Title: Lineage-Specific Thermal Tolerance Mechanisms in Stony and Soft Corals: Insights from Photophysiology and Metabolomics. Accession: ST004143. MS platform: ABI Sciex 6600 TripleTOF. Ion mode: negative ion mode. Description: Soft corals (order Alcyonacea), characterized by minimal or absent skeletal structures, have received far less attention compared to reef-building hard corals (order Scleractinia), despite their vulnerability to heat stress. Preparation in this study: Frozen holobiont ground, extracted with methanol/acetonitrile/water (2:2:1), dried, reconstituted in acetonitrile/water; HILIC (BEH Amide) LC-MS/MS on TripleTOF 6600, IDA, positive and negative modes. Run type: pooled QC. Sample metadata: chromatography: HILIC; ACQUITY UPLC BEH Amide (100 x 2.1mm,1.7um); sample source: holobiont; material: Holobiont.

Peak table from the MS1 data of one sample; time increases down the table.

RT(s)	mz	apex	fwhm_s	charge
167	316.068	1.3e6	3	-
167	265.058	9.4e5	15	-
167	133.004	8.4e5	3	-
167	981.498	7.6e5	11	-
168	243.062	1.1e7	10	1
168	298.057	1.1e6	3	-
168	531.083	6.9e5	3	-
168	120.009	5.3e6	3	-
168	249.028	3.0e6	3	-
168	371.110	2.6e6	24	-
168	166.051	2.3e6	5	-
168	511.075	2.1e6	3	-
168	167.046	1.8e6	6	-
168	466.149	1.6e6	5	-
168	593.256	1.5e6	3	-
168	999.506	1.4e6	9	1
168	140.035	1.2e6	39	-
168	327.218	1.1e6	16	-
168	997.492	9.9e5	7	-
168	319.070	9.2e5	5	-
168	251.026	8.5e5	9	-
168	257.078	7.7e5	4	-
169	417.152	4.4e6	3	1
169	486.250	4.3e6	9	1
169	613.230	4.0e6	3	-
169	636.303	2.3e6	3	-
169	615.228	1.9e6	3	-
169	513.072	1.7e6	3	-
169	649.207	1.6e6	3	-
169	182.049	1.5e6	6	-
169	651.205	1.5e6	3	-
169	200.057	8.8e5	12	-
169	691.300	8.2e5	14	-
169	126.987	7.9e5	17	-
169	1011.528	7.2e5	17	-
169	221.104	7.0e5	5	-
169	561.238	6.9e5	7	-
169	303.233	6.8e5	4	-
170	197.808	1.6e7	3	-
170	195.811	1.3e7	3	-
170	199.805	7.4e6	3	-
170	577.269	1.5e6	3	-
170	837.342	6.9e5	5	-
170	553.269	2.5e6	4	1
170	182.938	1.8e6	17	-
170	500.323	6.6e5	4	-
171	673.171	2.7e6	3	1
171	369.228	7.4e5	13	-
172	194.046	7.2e6	3	-
172	302.088	1.4e6	3	-
172	325.202	7.6e5	18	-
172	97.030	5.8e6	5	-
172	270.110	3.8e6	3	-
172	243.099	1.9e6	4	-
172	166.015	1.6e6	8	-
172	716.177	1.4e6	6	1
172	215.014	1.0e6	29	-
172	281.162	7.9e5	9	-
172	284.078	7.5e5	13	-
173	159.030	1.5e7	23	1
173	527.254	9.9e6	3	1
173	186.041	4.6e6	24	1
173	171.008	4.1e6	5	-
173	213.017	3.2e6	9	-
173	409.311	1.6e6	3	-
173	173.005	1.6e6	5	-
173	217.030	1.4e6	13	-
173	686.286	1.2e6	5	-
173	144.970	1.1e6	22	-
173	837.507	8.3e5	17	-
173	86.001	7.1e5	21	-
174	678.415	8.1e6	3	1
174	453.334	7.0e6	3	1
174	628.422	6.7e6	3	1
174	658.172	6.6e6	4	1
174	177.041	6.1e6	6	-
174	84.009	2.6e6	6	-
174	136.028	2.1e6	5	-
174	204.051	1.9e6	7	-
174	219.081	1.3e6	5	-
174	242.032	7.7e5	6	-
174	228.954	6.8e5	3	-
174	360.039	4.3e6	4	1
174	301.104	2.5e6	3	-
174	258.099	1.4e6	3	-
174	722.318	1.3e6	9	-
174	395.027	1.1e6	3	-
174	502.245	7.2e5	22	-
175	560.166	1.7e6	3	-
175	308.089	1.6e6	9	-
175	294.073	1.3e6	8	-
175	946.010	1.1e6	19	-
175	329.483	9.3e5	20	-
175	392.110	9.1e5	3	-
175	574.181	8.0e5	23	-
175	720.301	7.0e5	11	-
176	202.036	1.2e6	10	-
176	498.326	9.4e5	23	-
176	497.660	8.3e5	14	-
176	193.979	2.1e6	23	-
176	462.990	7.6e5	19	-
176	115.004	6.6e5	7	-
177	253.029	4.8e6	4	-
177	345.130	2.4e6	5	-
177	229.083	1.1e6	3	-
177	256.094	1.0e6	3	-
177	695.336	9.1e5	14	-
177	328.484	8.4e5	22	-
177	297.019	7.9e5	4	-
177	1106.020	6.5e5	7	-
178	129.019	7.8e6	5	1
178	85.029	2.5e6	5	-
178	173.009	1.8e6	7	-
178	71.014	1.6e6	7	-
178	147.030	7.4e5	5	-
178	330.482	7.2e5	21	-
178	424.931	2.2e6	4	-
178	302.066	2.2e6	9	-
178	389.210	2.1e6	3	-
178	376.945	1.7e6	5	-
178	378.943	1.4e6	4	-
178	89.970	1.4e6	24	-
178	309.207	9.7e5	4	-
178	304.063	7.8e5	9	-
178	1050.021	7.3e5	15	-
178	391.207	6.6e5	3	-
179	359.146	3.0e6	4	1
179	72.943	3.0e6	23	-
179	195.976	2.9e6	24	-
179	659.156	2.0e6	3	1
179	453.069	1.3e6	3	-
179	74.940	7.5e5	21	-
180	140.976	3.2e6	24	-
180	657.140	1.6e6	5	1
180	944.013	1.2e6	12	1
180	182.049	1.1e6	5	-
180	945.512	8.8e5	18	1
180	208.062	8.4e5	7	-
180	1051.019	8.0e5	6	-
180	403.262	7.8e5	16	-
180	354.986	7.6e5	15	-
180	979.349	6.8e5	18	-
180	283.243	1.4e6	3	-
180	508.378	1.2e6	3	-
180	390.050	1.2e6	3	-
180	836.010	9.8e5	15	-
180	837.008	9.6e5	18	3
180	980.680	7.6e5	20	-
180	694.002	7.6e5	18	-
181	138.020	9.1e6	3	-
181	501.286	8.2e6	4	1
181	165.031	7.2e6	3	-
181	429.297	6.6e6	3	1
181	70.946	4.0e6	24	-
181	620.381	2.6e6	4	1
181	87.973	1.9e6	24	-
181	552.310	1.8e6	3	-
181	654.295	1.7e6	4	1
181	125.012	1.6e6	3	-
181	708.235	1.2e6	4	-
181	604.300	1.1e6	4	-
181	603.366	1.1e6	3	-
181	465.299	1.0e6	12	-
181	692.256	1.0e6	3	-
181	706.238	9.6e5	3	-
181	656.245	8.4e5	4	-
181	269.078	8.0e5	22	-
181	632.313	7.6e5	3	-
181	158.939	7.6e5	17	-
181	141.031	6.5e5	17	-
182	194.046	1.8e6	4	-
182	602.303	1.8e6	3	-
182	276.063	1.5e6	3	-
182	322.105	1.5e6	3	-
182	838.007	1.4e6	17	2
182	198.954	1.1e6	15	-
182	707.242	9.6e5	4	-
182	500.322	8.2e5	11	-
182	239.068	7.4e5	3	-
182	785.003	6.5e5	20	-
182	142.973	3.2e6	23	-
182	196.062	2.7e6	10	-
182	197.973	1.6e6	24	-
182	694.668	1.1e6	22	-
182	499.657	9.6e5	19	-
182	195.041	9.4e5	28	-
182	279.099	9.2e5	15	-
182	836.509	8.1e5	5	-
182	1052.016	8.0e5	20	-
182	154.051	7.4e5	13	-
183	492.346	1.1e7	4	1
183	153.032	3.2e6	3	-
183	248.952	2.1e6	3	-
183	246.955	1.9e6	3	-
183	283.040	1.3e6	3	-
183	483.310	1.0e6	11	-
183	695.999	8.9e5	7	-
183	838.672	8.0e5	20	-
184	174.041	1.6e7	3	1
184	130.051	1.8e6	3	-
184	198.041	9.3e5	11	-
184	355.984	7.9e5	17	-
184	167.046	1.1e7	3	1
184	478.331	8.9e6	4	1
184	251.079	4.8e6	6	-
184	132.868	3.3e6	16	-
184	134.865	2.3e6	14	-
184	178.018	1.0e6	3	-
184	136.863	9.7e5	15	-
185	112.999	1.0e7	15	1
185	551.244	5.3e6	4	1
185	331.115	4.0e6	4	-
185	128.010	3.2e6	12	-
185	263.031	1.1e6	7	-
185	181.026	8.6e5	3	-
185	253.047	8.2e5	3	-
185	225.052	8.0e5	4	-
185	1078.519	7.5e5	11	-
185	1054.015	6.5e5	3	-
186	253.029	3.5e6	3	-
186	115.040	1.5e6	8	-
186	498.991	8.9e5	21	-
186	131.035	1.5e7	3	-
186	75.009	8.8e6	12	-
186	346.024	5.4e6	3	-
186	524.336	5.2e6	3	1
186	252.063	2.8e6	3	-
186	145.014	2.7e6	3	-
186	161.036	2.4e6	3	-
186	558.238	1.9e6	4	-
186	522.274	1.4e6	5	-
186	560.235	1.4e6	4	1
187	180.016	1.3e7	3	-
187	232.971	9.6e6	3	-
187	474.344	7.7e6	3	1
187	500.279	6.0e6	3	1
187	112.015	5.5e6	85	-
187	134.884	4.6e6	26	-
187	88.004	4.5e6	14	-
187	234.968	4.1e6	3	-
187	552.310	3.2e6	3	-
187	179.032	2.5e6	3	-
187	162.031	1.9e6	3	-
187	602.302	1.8e6	3	-
187	297.040	1.7e6	2	-
187	287.054	1.4e6	11	-
187	574.215	1.2e6	3	-
187	361.125	1.0e6	3	-
187	576.213	9.3e5	3	-
187	167.021	9.3e5	3	-
187	138.031	9.1e5	40	-
187	256.023	8.5e5	10	-
187	209.082	8.3e5	5	-
188	155.911	1.4e7	3	1
188	450.299	8.2e6	3	1
188	98.025	4.8e6	52	-
188	159.906	3.6e6	3	-
188	127.015	2.0e6	42	-
188	275.936	1.8e6	3	-
188	139.897	1.2e6	17	-
188	210.089	1.0e6	3	-
188	204.825	1.0e6	3	-
188	111.009	1.0e6	48	-
188	303.233	9.8e5	4	-
188	111.031	9.2e5	6	-
188	85.001	7.7e5	28	-
188	542.240	7.3e5	3	-
188	142.026	6.6e5	16	-
188	106.041	1.0e7	28	-
188	136.892	7.2e6	5	-
188	182.930	3.2e6	3	-
188	178.927	2.9e6	3	-
188	176.981	2.5e6	16	-
188	180.924	2.4e6	3	-
188	154.934	1.8e6	5	-
188	168.914	1.8e6	5	-
188	116.929	1.7e6	4	-
188	169.834	1.6e6	4	-
188	123.902	1.5e6	4	-
188	126.031	1.4e6	192	-
188	167.837	1.3e6	4	-
188	170.911	1.2e6	5	-
188	238.013	1.1e6	4	-
188	137.892	9.7e5	7	-
188	159.845	8.5e5	3	-
188	171.832	8.0e5	4	-
189	82.041	5.1e6	4	-
189	152.937	2.1e6	5	-
189	122.000	1.8e6	99	-
189	436.284	1.6e6	3	-
189	178.978	1.3e6	12	-
189	246.990	1.1e6	3	-
189	161.842	7.8e5	4	-
189	165.837	7.3e5	3	-
189	103.040	7.2e5	3	-
189	159.966	6.6e5	17	-
190	99.020	1.2e7	24	-
190	192.959	2.5e6	18	-
190	279.970	2.4e6	5	-
190	226.972	1.6e6	5	-
190	136.976	1.4e6	4	-
190	256.945	1.3e6	3	-
190	110.961	1.1e6	4	-
190	112.923	1.0e6	24	-
190	228.969	8.5e5	3	-
190	153.067	1.7e6	7	-
190	94.030	1.6e6	5	-
190	655.519	1.2e6	4	1
190	268.929	1.2e6	3	-
190	508.378	1.2e6	4	-
190	155.866	1.1e6	9	-
190	166.041	7.0e5	30	-
191	135.020	1.1e7	40	1
191	79.030	9.5e6	21	1
191	412.986	5.4e6	3	1
191	276.995	4.9e6	4	1
191	105.046	3.6e6	24	-
191	216.987	3.4e6	4	-
191	434.968	3.2e6	3	1
191	292.973	2.3e6	4	-
191	118.041	2.3e6	157	-
191	450.945	1.8e6	3	-
191	153.869	1.8e6	7	-
191	428.964	1.7e6	3	-
191	191.007	9.2e5	3	-
191	124.004	8.4e5	5	-
191	196.002	7.3e5	3	-
191	119.061	6.5e5	26	-
191	91.030	1.5e7	19	-
191	116.025	8.8e6	141	1
191	486.250	7.0e6	3	1
191	405.278	3.6e6	3	-
191	308.089	2.0e6	3	-
191	528.261	1.4e6	4	-
191	181.034	1.4e6	3	-
191	227.076	1.3e6	3	-
191	238.036	1.2e6	4	-
191	284.078	9.0e5	3	-
191	302.986	8.5e5	4	-
191	160.052	6.7e5	144	-
191	146.036	6.7e5	114	-
191	139.051	6.6e5	153	-
192	568.399	1.6e7	3	1
192	99.020	1.2e7	3	-
192	641.503	8.5e6	4	1
192	551.384	5.8e6	3	1
192	544.354	4.9e6	3	1
192	255.233	1.5e6	46	-
192	86.001	9.7e5	76	-
192	117.046	9.2e5	42	-
192	423.288	8.2e5	3	-
192	159.020	7.2e5	9	-
192	283.264	6.9e5	32	-
193	106.041	1.1e7	9	1
193	120.057	2.7e6	69	-
193	134.036	2.7e6	158	-
193	580.399	1.3e6	4	-
193	627.488	1.2e6	4	-
193	104.025	1.0e6	91	-
193	506.362	9.1e5	3	-
193	194.956	8.2e5	16	-
193	74.004	7.4e5	15	-
193	186.041	1.7e6	21	-
193	118.965	1.5e6	52	-
193	136.052	1.1e6	177	-
193	138.020	1.1e6	8	-
193	121.041	8.8e5	86	-
193	85.001	7.8e5	7	-
193	149.036	7.3e5	21	-
193	975.489	6.8e5	3	-
194	71.014	1.3e7	3	1
194	82.041	5.4e6	9	-
194	480.346	4.9e6	3	1
194	500.279	4.9e6	3	1
194	205.000	3.2e6	84	-
194	554.383	2.9e6	3	1
194	299.034	2.4e6	5	-
194	213.026	1.6e6	3	-
194	229.003	1.5e6	3	-
194	537.368	1.1e6	3	-
194	227.997	6.9e5	40	-
195	224.033	1.0e7	36	-
195	226.030	3.9e6	24	-
195	939.512	8.4e5	5	1
195	164.047	7.8e5	120	-
195	448.320	5.9e6	4	1
195	222.018	1.0e6	13	-
196	99.020	1.2e7	6	1
196	478.294	3.5e6	3	1
196	540.367	2.6e6	3	-
196	100.004	2.3e6	196	-
196	192.030	1.3e6	21	-
196	322.105	1.2e6	4	-
196	342.069	1.1e6	5	-
196	276.063	8.5e5	3	-
196	158.036	8.1e5	13	-
196	523.352	7.6e5	3	-
196	238.012	7.6e5	9	-
197	165.031	1.1e6	8	-
197	160.025	4.2e6	3	-
